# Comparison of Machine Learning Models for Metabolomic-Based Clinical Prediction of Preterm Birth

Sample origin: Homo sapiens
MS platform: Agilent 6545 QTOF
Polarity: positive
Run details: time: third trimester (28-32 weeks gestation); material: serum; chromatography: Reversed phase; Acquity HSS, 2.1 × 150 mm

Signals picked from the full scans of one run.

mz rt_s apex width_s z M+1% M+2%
393.209 249 3.2e4 3 1 12 2
344.194 249 6.1e3 7 - - -
388.221 250 2.1e5 3 1 17 1
366.238 250 1.3e4 3 1 15 -
287.100 250 9.5e3 3 1 11 -
265.118 250 6.9e3 3 1 11 -
539.269 252 3.7e3 3 2 56 -
215.126 253 6.5e5 6 1 7 1
116.049 253 5.2e3 6 - - -
193.143 253 4.1e3 5 1 10 -
277.096 253 1.5e4 6 1 8 -
596.341 254 2.5e4 4 1 22 4
239.125 254 1.0e4 3 1 9 -
362.241 254 5.1e4 3 1 13 1
340.259 254 5.4e3 3 1 18 -
603.790 255 2.2e4 3 2 53 -
749.420 255 3.8e4 12 1 31 8
402.235 255 6.1e3 4 1 17 -
510.758 255 9.2e3 3 2 48 -
767.430 256 1.0e4 10 1 29 -
652.367 256 7.4e3 17 1 28 9
675.817 256 1.3e4 3 2 60 -
203.139 256 3.5e3 3 - - -
632.301 256 4.5e3 3 2 62 -
223.144 257 3.6e3 4 1 14 -
319.173 257 6.0e4 3 1 8 1
289.162 257 1.4e4 5 - - -
314.217 257 4.2e3 3 1 13 -
186.149 257 3.9e3 3 1 12 -
256.190 258 6.2e3 4 1 13 -
238.180 258 4.1e3 3 1 12 -
234.110 258 1.7e4 3 1 9 -
237.110 259 1.0e4 8 1 9 -
596.341 259 3.1e4 4 1 23 4
437.235 259 2.7e4 3 1 11 2
432.279 259 4.1e3 3 1 20 -
211.094 259 3.8e3 5 1 10 -
174.068 260 5.9e3 3 1 11 34
156.081 261 1.9e4 4 1 12 -
733.331 261 3.3e4 3 2 66 -
